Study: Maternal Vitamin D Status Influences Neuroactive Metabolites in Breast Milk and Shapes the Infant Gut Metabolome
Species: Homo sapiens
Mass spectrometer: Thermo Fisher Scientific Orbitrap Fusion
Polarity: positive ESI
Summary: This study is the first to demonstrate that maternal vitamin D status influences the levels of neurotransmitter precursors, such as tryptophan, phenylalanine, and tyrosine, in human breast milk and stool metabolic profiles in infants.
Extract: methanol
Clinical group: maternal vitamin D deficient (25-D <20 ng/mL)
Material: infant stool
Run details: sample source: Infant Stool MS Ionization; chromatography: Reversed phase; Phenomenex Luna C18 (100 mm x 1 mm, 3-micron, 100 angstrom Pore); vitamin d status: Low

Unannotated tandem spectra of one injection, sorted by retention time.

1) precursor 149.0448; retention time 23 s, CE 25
121.0282:100 97.0076:78 125.9609:74 65.0386:52 131.0492:47 86.0605:36 84.0446:33 121.0396:32 90.9474:28 56.9384:27 86.9284:27 57.0458:25

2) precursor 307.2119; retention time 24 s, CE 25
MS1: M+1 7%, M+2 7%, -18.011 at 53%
171.0139:100 239.1129:40 307.2119:38 153.0034:29 221.1025:19 155.0191:18 289.2018:12 202.0777:11 223.1177:10 150.9360:6 137.0081:5 150.9183:4 240.1147:4 222.1022:4 190.1673:3 202.0938:3 60.9394:3

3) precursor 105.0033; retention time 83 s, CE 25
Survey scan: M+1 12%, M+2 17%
105.0031:100 86.9927:30 87.0998:4 68.9822:3 79.0179:1 56.9648:1 84.9597:1

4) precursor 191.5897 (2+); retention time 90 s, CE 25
128.0191:100 110.0087:16 100.0243:15 146.0297:9 105.0032:8 151.0351:6 104.0656:6 86.9927:5 82.0138:4 118.0348:3 182.5845:2

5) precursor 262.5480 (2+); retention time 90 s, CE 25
220.9433:100 213.0321:89 216.9509:74 116.0706:64 213.5332:63 84.0808:48 238.9542:45 202.0777:40 70.0651:36 147.1128:33 129.1022:31 234.9611:30 84.9599:27 214.0303:26 190.9888:26 247.1191:26 243.0521:26 173.5461:25 130.0863:23 88.9527:22 221.9443:22 188.9558:21

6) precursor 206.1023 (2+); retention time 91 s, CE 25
206.1023:100 188.0916:36 75.0553:27 86.0601:27 158.0810:14 84.0808:13 74.0601:13 128.0706:12 173.5475:10 203.0380:9 203.5386:9 202.0777:9 70.0651:8 110.0713:8 117.0655:8 218.9838:8 153.0661:7 130.0499:7 98.0600:6 97.0283:6 204.0389:6 126.0547:6

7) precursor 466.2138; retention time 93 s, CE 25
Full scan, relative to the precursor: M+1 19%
466.2143:100 304.1614:8 371.1456:8 383.0016:7 202.0777:7 243.0977:7 430.1925:7 346.1729:6 421.0919:4 358.1730:4 122.9244:4 448.2032:3 70.0654:3 453.7777:3 444.4371:2 427.8596:2

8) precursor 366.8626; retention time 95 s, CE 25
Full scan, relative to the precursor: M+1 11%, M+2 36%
122.9244:100 253.0433:39 202.0777:29 326.0141:21 232.9285:18 348.1774:13 150.9192:11 216.9511:11 342.3828:11 200.0040:10 243.0360:10 102.9579:10 290.9196:10 206.1000:9 115.9701:9

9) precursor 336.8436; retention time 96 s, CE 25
122.9244:100 126.0549:32 253.0432:23 133.0608:16 202.0777:14 252.8822:10 204.0869:8 150.9368:8 175.1189:7 223.0530:6 223.0243:6 150.9300:6 239.9407:5 200.0161:5 111.9152:5 278.0680:5

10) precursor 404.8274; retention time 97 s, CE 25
122.9243:100 202.0777:40 236.9048:38 169.0347:31 320.8675:27 337.0052:26 253.0441:17 151.0236:16 150.9333:15 207.0498:15 322.8909:14 199.2277:13 89.9530:13 149.0229:12 167.0558:11 204.2625:11

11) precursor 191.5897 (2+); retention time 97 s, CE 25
128.0191:100 104.0656:21 100.0243:15 110.0086:13 146.0296:8 105.0032:8 182.5844:8 86.9927:6 151.0351:6 130.0499:5 84.0808:5 70.0652:4 82.0138:3 84.0443:3 144.0141:3 104.5672:3 120.0653:3 118.0630:3 174.0242:3 202.0777:3 110.0715:3 176.0704:2

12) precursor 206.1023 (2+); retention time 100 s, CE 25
206.1023:100 84.0807:47 188.0916:41 130.0862:35 86.0600:27 75.0553:25 74.0601:14 170.0812:12 158.0811:11 84.0444:11 97.0284:11 142.0860:11 130.0498:10 128.0705:10 114.0550:10 202.0777:9 153.0658:8 117.0658:7 140.0704:7 126.0549:7 85.0285:7 70.0653:7

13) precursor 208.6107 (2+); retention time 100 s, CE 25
272.1718:100 70.0651:95 175.5947:74 112.0869:49 127.0389:45 69.0335:37 104.0656:31 190.6001:31 116.0705:30 175.1188:24 114.0549:21 85.0284:20 84.0807:19 152.5919:19 128.0704:18 176.0964:15 273.1749:14 190.1075:14 84.9597:13 99.0439:13 119.5867:12 213.1233:12

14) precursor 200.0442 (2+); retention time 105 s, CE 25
175.5948:100 70.0652:100 104.0657:91 200.0442:70 152.5921:60 112.0870:45 191.0389:28 116.0705:24 176.0963:21 114.0550:18 237.0283:16 97.0285:15 143.0575:15 114.9715:15 167.5974:13 155.0280:12 126.0219:11 190.6002:11 81.0336:11 170.0336:10 158.9965:10 119.0177:9

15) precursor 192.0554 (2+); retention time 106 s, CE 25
192.0553:100 239.0611:76 161.0294:62 183.0500:61 162.0448:48 263.0610:46 221.0506:43 85.0284:42 143.0187:40 73.0284:38 128.0193:35 104.0656:34 203.0401:33 147.0394:32 183.5510:29 153.0395:28 97.0283:27 123.0288:26 138.0341:25 86.0362:25 119.0187:23 111.0290:22

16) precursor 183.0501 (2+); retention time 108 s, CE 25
113.9636:100 141.9584:32 131.9742:26 159.9691:19 202.0777:12 69.0336:10 129.0546:10 143.0189:10 105.0336:10 203.0401:9 95.0856:9 99.0439:8 73.0284:8 123.0801:8 111.0440:7 85.0285:7 137.0961:7 165.0910:7 90.9478:6 83.0491:6 119.0190:6 97.0284:6

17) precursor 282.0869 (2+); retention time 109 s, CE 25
192.0554:100 183.0501:49 192.5565:29 174.0448:17 183.5510:16 147.0394:16 263.0612:14 162.0447:13 73.0284:11 203.0401:11 138.0342:10 143.0189:9 193.0549:8 174.9687:7 153.0394:7 120.0653:6 184.0490:6 221.0508:6 85.0284:5 174.5457:5 127.0389:5 144.0342:4

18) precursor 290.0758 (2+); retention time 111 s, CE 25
200.0442:100 191.0389:28 200.5459:15 155.0282:10 249.0457:7 170.0336:7 161.0283:6 201.0518:6 182.0336:5 146.0228:5 158.9964:5 191.5408:4 219.0176:4 202.0777:3 152.0229:2 237.0287:2 290.0765:2

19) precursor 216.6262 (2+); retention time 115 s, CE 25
175.1188:100 158.0811:84 288.2032:72 84.0808:67 183.6103:60 116.0705:55 86.0964:47 207.6209:46 70.0651:46 173.0806:41 158.0922:40 202.0777:37 184.1119:34 127.0389:34 69.0335:33 243.1459:31 130.0860:31 100.0757:28 157.0971:26 200.1032:26 85.0285:25 115.0866:25

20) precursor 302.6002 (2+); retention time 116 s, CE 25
212.5687:100 203.5633:36 263.0615:36 203.0401:32 102.0548:30 126.0549:30 143.0187:27 213.0697:26 164.5475:22 213.5684:16 173.5530:16 184.0453:14 138.0548:14 204.0867:13 202.0777:12 168.0655:10 186.0765:9 194.5586:9 185.0292:8 144.0655:8 204.0644:8 165.0490:7

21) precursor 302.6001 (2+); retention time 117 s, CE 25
212.5687:100 263.0613:39 213.5679:38 102.0549:31 213.0700:31 126.0549:31 203.0401:30 204.0866:28 203.5635:24 143.0188:23 184.0454:23 173.5527:18 138.0547:18 164.5475:16 186.0762:12 265.0595:12 202.0777:11 103.0390:10 168.0653:9 155.0191:9 264.0638:9 204.5623:9

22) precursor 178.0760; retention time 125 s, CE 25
101.0341:100 140.0498:95 121.0646:94 171.0503:84 132.0478:72 110.0393:65 95.0341:63 131.0190:63 111.0290:56 119.0189:55 143.0188:55 131.0447:53 96.0237:52 132.0653:50 113.9633:48 114.0552:46 104.0392:45 137.0821:42 178.0763:40 95.0602:40 130.0549:39 89.0597:38

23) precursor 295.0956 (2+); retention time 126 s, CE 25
166.0532:100 295.0957:38 74.0237:14 149.0266:13 102.0550:12 213.5679:12 75.0264:12 231.0976:11 232.0640:8 168.0653:8 205.5790:7 84.0809:7 202.0777:5 204.0869:5 138.0546:5 126.0548:5 212.5594:5 249.0817:4 129.1023:4 84.0445:4 276.1074:4 153.5470:4

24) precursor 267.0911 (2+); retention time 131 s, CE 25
185.0570:100 186.0648:78 176.0517:49 239.0214:34 223.0488:27 185.0658:26 184.0493:25 204.0864:21 178.0761:20 85.0284:20 186.0468:19 202.0777:19 185.0389:18 175.0443:16 176.0604:16 136.0618:15 73.0284:15 185.5587:14 184.9898:14 148.0385:14 84.0809:14 154.0388:14

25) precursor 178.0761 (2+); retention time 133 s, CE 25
110.0392:100 140.0498:72 178.0761:66 131.0190:64 111.0289:57 202.0777:50 96.0237:48 169.0710:45 139.0602:45 171.0502:44 102.0236:44 114.0548:41 104.0394:41 131.9740:36 89.0599:36 173.5475:36 161.0295:34 119.0447:33 113.9637:33 125.0445:29 149.0548:29 134.0501:27

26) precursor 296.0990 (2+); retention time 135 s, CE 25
166.0533:100 74.0238:19 213.5679:19 149.0266:14 299.0617:14 168.0656:13 167.0567:13 75.0265:12 231.0977:12 296.0988:11 102.0550:11 168.0490:9 232.0640:7 204.5625:7 174.5519:6 214.0705:6 130.0499:6 163.0440:5 84.0445:5 153.5466:5 185.0922:5 186.0650:4

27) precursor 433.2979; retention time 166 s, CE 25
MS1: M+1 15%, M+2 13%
433.2988:100 229.0014:77 98.9841:61 214.9861:29 213.0064:27 202.0777:24 197.0116:21 281.1056:18 283.0851:18 267.0904:17 149.0230:16 150.9370:12 299.0804:12 297.1011:12 230.0016:10 150.9306:10 210.9505:8 399.0999:8 198.9909:8 354.9212:7 154.1591:7 425.1447:7

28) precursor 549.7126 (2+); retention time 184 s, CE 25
204.0866:100 186.0760:31 366.1399:28 138.0548:19 222.0971:15 168.0656:14 126.0548:14 202.0777:13 205.0905:8 144.0654:6 802.8697:5 367.1433:5 834.1116:5 433.3875:5 501.4034:5 150.9427:5 253.7133:4 569.2190:4 441.3807:4 150.9332:4 293.5418:4 334.4481:4

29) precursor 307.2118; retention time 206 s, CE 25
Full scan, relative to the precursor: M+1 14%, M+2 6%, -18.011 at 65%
171.0139:100 239.1129:43 307.2122:42 155.0189:14 172.0135:8 202.0777:7 223.1180:7 240.1132:4 86.0964:3 152.8223:3 132.1018:3 180.1404:3 137.9942:3 94.0522:2 66.9870:2 131.0937:2

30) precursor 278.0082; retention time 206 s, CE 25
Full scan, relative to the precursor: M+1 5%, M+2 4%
149.0233:100 235.1693:92 202.0777:54 206.9951:52 160.9895:47 204.0077:47 179.0004:46 134.9737:35 190.9999:29 188.9840:28 116.9633:27 165.1620:21 236.1728:21 116.1212:18 56.9432:16 175.9620:15

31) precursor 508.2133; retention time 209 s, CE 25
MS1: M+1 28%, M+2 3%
508.2145:100 424.1719:97 245.1131:78 490.2049:64 380.1457:53 454.1831:35 202.0777:30 425.1761:24 472.1937:23 218.1028:17 182.0808:15 410.1563:15 428.1687:12 137.0452:10 307.1298:10 70.0653:10 287.3583:9 131.9568:8

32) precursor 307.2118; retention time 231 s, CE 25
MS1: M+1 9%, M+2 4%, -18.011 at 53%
171.0139:100 307.2116:42 239.1127:39 153.0033:30 289.2016:18 155.0191:17 223.1181:15 221.1024:15 202.0777:9 172.9532:7 216.9792:6 172.0132:5 190.9643:5 207.9666:5 137.0085:5 153.0099:4 222.1029:4 173.8727:4 160.9895:3 143.0994:3 190.8579:3 60.0155:3

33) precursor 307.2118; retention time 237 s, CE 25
171.0140:100 307.2118:41 239.1129:35 153.0034:24 221.1021:17 207.9666:15 289.2014:14 155.0190:14 145.9658:14 223.1183:13 202.0777:8 262.9854:5 190.9641:4 240.1131:4 172.9530:4 172.0130:4 137.0083:4 161.9610:3 150.9489:3 188.9681:3 87.0572:3 216.9789:3

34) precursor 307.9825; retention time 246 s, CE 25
171.0139:100 172.9531:52 190.9637:52 239.1128:36 290.9798:33 272.9690:28 153.0033:28 207.9665:21 155.0191:20 221.1023:19 289.2011:16 145.9661:14 144.9582:10 223.1179:10 172.0137:10 162.9688:8 202.0777:8 240.1145:8 290.2032:8 146.9738:6 228.9796:3 189.9558:3

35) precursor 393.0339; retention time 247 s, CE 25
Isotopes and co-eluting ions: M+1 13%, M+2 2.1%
275.0075:100 174.9913:62 149.0233:30 193.0020:26 150.0266:15 256.9969:11 156.9807:8 202.0777:6 293.0183:5 276.0110:4 167.0340:4 71.0857:3 151.0277:3 364.1164:3 155.9278:2 299.9954:2

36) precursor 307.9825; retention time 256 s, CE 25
171.0139:100 172.9531:43 239.1129:42 190.9637:35 153.0034:33 221.1025:25 155.0190:20 289.2012:19 272.9693:17 290.9796:17 207.9664:16 223.1179:14 144.9582:13 172.0135:12 145.9659:11 162.9689:10 202.0777:9 240.1142:6 137.0082:6 290.2036:5 146.9741:5 154.0032:5

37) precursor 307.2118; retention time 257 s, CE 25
171.0139:100 307.2120:53 239.1129:39 153.0033:32 221.1025:21 289.2015:20 155.0190:19 207.9665:11 223.1176:10 145.9659:9 202.0777:9 290.2047:7 172.0135:6 150.9308:5 240.1141:4 144.8762:3 158.8598:3 266.8116:3 150.9522:3 126.9017:3

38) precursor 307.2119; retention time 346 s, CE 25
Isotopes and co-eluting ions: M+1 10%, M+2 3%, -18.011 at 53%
171.0139:100 307.2121:39 239.1129:34 153.0033:25 221.1023:23 155.0191:17 289.2015:16 223.1181:11 202.0777:8 172.0134:7 240.1144:4 137.0083:3 290.2038:3 192.9102:3 188.1597:3 161.0863:3 97.0486:2 262.0713:2

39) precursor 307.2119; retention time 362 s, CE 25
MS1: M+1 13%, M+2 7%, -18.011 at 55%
171.0139:100 307.2118:45 239.1129:40 153.0033:32 221.1024:20 155.0191:18 289.2012:18 223.1180:13 202.0777:10 172.0136:7 150.9363:4 137.0085:4 240.1145:4 82.9342:3 78.0574:3 197.9316:3 242.1987:3

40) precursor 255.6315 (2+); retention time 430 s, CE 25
228.1019:100 182.0963:79 210.0913:44 251.1503:18 116.0704:16 202.0777:12 165.0699:9 70.0652:9 329.1609:9 234.1239:8 127.0388:8 110.0710:7 189.6105:6 166.0613:6 246.6260:6 173.5486:5 97.1011:5 85.0283:5 97.0283:5 162.1101:4 173.5417:4 219.2106:4

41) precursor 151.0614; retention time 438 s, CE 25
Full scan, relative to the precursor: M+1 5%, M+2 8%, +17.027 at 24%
151.0614:100 89.0599:4 136.0380:2 81.0449:2 124.0507:2 105.0699:2 90.9479:2 95.0857:1 107.0858:1 131.9745:1 123.0804:1 104.0575:1

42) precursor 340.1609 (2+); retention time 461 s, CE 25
138.0548:100 126.0549:41 115.0864:40 476.2349:38 202.0777:32 244.1291:20 144.0655:19 387.1886:17 168.0658:15 181.0967:12 173.5412:11 114.2522:10 665.1523:10 173.5479:9 199.7390:9 100.6354:8 91.3292:8

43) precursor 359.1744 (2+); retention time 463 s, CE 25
86.0965:100 604.2567:67 202.0777:57 359.1764:37 173.5429:34 586.2451:34 256.1290:30 147.0759:22 287.8485:22 264.3360:20 545.1782:20 133.3391:20 494.0624:20 93.7812:19 207.8933:19 308.0641:19 83.6013:19 514.9359:19 293.9154:18 125.8624:18 88.5217:17 132.2053:17

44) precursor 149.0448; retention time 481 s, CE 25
107.9504:100 121.0283:97 149.0448:73 97.0075:71 84.0444:70 125.9607:52 130.9666:45 65.0387:34 91.0576:34 93.0337:33 90.9514:31 113.9631:30

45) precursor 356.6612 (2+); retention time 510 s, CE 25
126.0549:100 120.0807:48 84.0444:34 138.0549:21 202.0777:21 262.1185:17 248.1230:16 204.0864:16 101.0707:14 168.0656:14 230.1124:13 245.0913:12 173.5472:12 231.0974:11 120.0652:10 390.1782:10 212.1028:8 170.3503:8 110.7923:8 171.8407:7 522.8065:7 121.3934:7

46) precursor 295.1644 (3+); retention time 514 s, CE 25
127.0866:100 365.2066:90 116.0705:75 202.0777:63 365.7084:60 110.0712:55 129.1022:47 235.1190:39 283.1763:39 155.0813:33 398.2405:27 150.9359:26 316.6793:24 625.2362:22 467.9433:22 584.7639:22 302.0629:22 358.6683:21 150.9292:21 320.0694:21 632.4125:20 299.9755:20

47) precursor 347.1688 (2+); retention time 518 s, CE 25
138.0549:100 129.1021:60 126.0548:34 144.0654:28 218.1499:28 490.2516:23 201.1233:20 168.0657:20 186.0760:16 173.5429:15 195.1129:14 202.0777:14 258.1450:11 84.0807:10 329.1831:9 173.5511:8 116.0707:7 84.0444:6 229.1183:6 84.7613:5 81.0288:5 107.1161:5

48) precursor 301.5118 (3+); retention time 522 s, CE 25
374.7277:100 127.0865:66 375.2289:60 116.0705:47 633.3851:30 651.3964:25 155.0815:22 326.2012:20 536.3307:17 652.3966:17 375.7298:15 202.0777:14 634.3834:12 254.1611:12 317.1960:10 283.1764:10 173.5429:8 129.1021:8 554.3395:8 195.1127:5 282.5047:5 282.8395:5

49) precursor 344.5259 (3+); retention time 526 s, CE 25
439.2490:100 439.7507:43 127.0865:35 245.1132:14 155.0814:14 202.0777:10 390.7234:10 440.2516:7 173.5440:5 512.2571:5 325.5193:4 365.9522:4 163.6450:3 181.8442:3 214.3171:3 193.5675:3 129.1023:3 107.1982:2 103.8628:2 121.8920:2

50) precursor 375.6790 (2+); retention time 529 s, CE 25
138.0548:100 387.1876:68 126.0548:55 115.0866:44 244.1295:42 202.0777:35 168.0653:31 366.6735:27 173.5455:23 186.0760:20 144.0653:19 181.0969:13 524.2952:13 321.0672:13 396.7732:12 450.3380:12 226.1191:11 292.4035:11 259.0149:11 182.0710:10 126.5037:9 163.2487:9

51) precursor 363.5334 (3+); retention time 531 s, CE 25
467.7603:100 468.2615:58 127.0865:45 202.0777:20 155.0816:16 173.5451:14 633.3832:14 468.7628:14 837.4556:11 149.0234:10 302.1349:8 710.2384:8 285.7380:8 224.9257:7 838.4589:7 470.9408:7 303.1348:7 267.6555:7 446.5209:6 163.2278:6 181.8958:6 128.5263:5

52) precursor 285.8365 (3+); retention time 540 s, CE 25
285.8368:100 110.0712:65 202.0777:37 173.5464:28 156.0768:27 515.4348:16 506.2852:16 303.6856:15 629.0645:15 195.6057:13 390.0732:13 197.5358:12 168.8585:11 116.0702:11 136.6605:10 148.9537:10 120.4322:10 127.9407:9 149.1922:9 115.3959:8 109.1511:8 109.7400:8

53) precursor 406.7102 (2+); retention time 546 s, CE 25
355.6846:100 379.6952:82 388.7003:52 397.7060:38 370.6907:33 356.1868:27 389.2012:17 202.0777:17 356.6876:15 173.5448:14 340.1501:13 361.6836:13 364.6902:11 380.1967:11 454.1087:9 337.6731:9 371.1901:8 352.6788:8 255.0593:7 457.1852:7 277.5956:7 679.5723:6

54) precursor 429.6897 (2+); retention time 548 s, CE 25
98.9840:100 202.0777:86 298.1154:80 152.0565:79 359.0289:62 208.9529:59 712.3125:56 318.9242:41 173.5418:36 173.5490:35 126.0545:33 204.0863:33 291.5098:31 226.0433:29 177.6835:28 237.2894:28 120.0804:23 106.5553:20 105.0145:20 102.2097:19 100.3871:18 93.1259:16

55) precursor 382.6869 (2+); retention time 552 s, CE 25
138.0548:100 202.0777:37 373.6827:34 144.0655:33 129.1023:33 126.0547:29 289.1876:25 168.0653:25 678.0609:15 186.0762:14 195.1124:14 150.9339:13 136.0755:13 153.8686:12 225.4442:12 150.9227:11 204.9155:11 150.9431:10 138.6508:10 147.0636:10 106.2273:9 124.1083:9

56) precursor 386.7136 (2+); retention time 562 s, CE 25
344.6930:100 368.7037:44 359.6984:32 345.1949:26 377.7090:21 173.5450:19 369.2252:14 350.6933:13 202.0777:10 360.1992:9 386.7120:9 213.1232:8 196.1329:6 345.6952:6 86.0965:6 369.1681:5 194.1172:5 360.7000:5 336.1793:4 323.1599:4 274.9756:4 315.0278:4

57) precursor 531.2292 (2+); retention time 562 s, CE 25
204.0866:100 712.3174:66 126.0548:33 202.0777:24 713.3155:18 168.0658:17 248.1243:17 205.0902:15 173.5427:14 138.0550:14 492.2093:12 915.3869:12 465.2033:11 390.1785:10 186.0764:10 633.6343:10 339.6244:10 182.1877:10 345.8295:9 321.6580:9 281.2937:9 325.2414:9

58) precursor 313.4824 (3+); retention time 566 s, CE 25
149.0232:100 173.5428:96 412.2073:78 202.0777:62 307.4788:51 391.2030:39 403.2036:27 313.4819:26 908.1165:24 561.5931:22 522.0565:21 458.1799:21 355.7685:20 530.6833:20 315.8668:19 240.8047:18 213.0263:18 210.8508:17 116.0709:17 198.1734:17 160.5467:16 146.1793:15

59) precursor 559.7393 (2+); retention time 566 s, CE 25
204.0867:100 769.3386:62 126.0548:42 770.3405:35 202.0777:23 168.0659:17 205.0900:13 138.0547:13 186.0760:11 516.2394:11 365.2572:10 150.9336:10 670.6943:9 305.1466:9 280.8580:9 268.8208:9 392.8536:8 251.5395:8 183.4084:8 285.0398:8 113.2488:8 248.0870:8

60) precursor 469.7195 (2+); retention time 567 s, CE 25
469.7202:100 461.2080:5 413.1779:4 156.0768:3 461.7074:3 683.3448:2 202.0777:2 455.7230:2 173.5473:2 399.1801:1 110.0715:1 446.7178:1 460.7146:1 462.2062:1 155.0817:1 447.2089:1 910.0218:1 433.7123:1 554.3042:1 102.0550:1 381.6623:1 211.0718:1

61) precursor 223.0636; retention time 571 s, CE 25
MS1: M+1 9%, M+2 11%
223.0636:100 113.9636:57 202.0777:55 149.0231:52 138.0547:52 110.0600:47 141.9584:43 194.1173:38 148.1116:36 82.0652:28 155.9743:28 200.9721:25 159.9697:23 95.0495:21 102.0539:17 93.8971:17 154.1291:17 137.9629:17 63.0027:16

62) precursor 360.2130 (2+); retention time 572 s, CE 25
185.1648:100 213.1598:82 86.0965:44 360.2139:25 261.1444:20 202.0777:19 148.0604:15 173.5436:11 110.0711:10 214.1623:9 282.7181:8 90.4035:8 175.2128:7 169.8863:7 199.5648:6 101.1312:6 105.6016:6 176.9229:6 173.5534:6

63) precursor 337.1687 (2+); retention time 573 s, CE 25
120.0807:100 337.1691:58 323.1714:44 156.0768:30 526.2620:21 498.2676:15 110.0714:13 323.6729:13 128.1071:13 328.1641:11 574.2614:8 508.2516:7 249.6374:7 572.2824:6 121.0840:6 314.1663:6 301.1590:6 173.5431:5 202.0777:5 306.1519:5 527.2629:5 397.2202:5
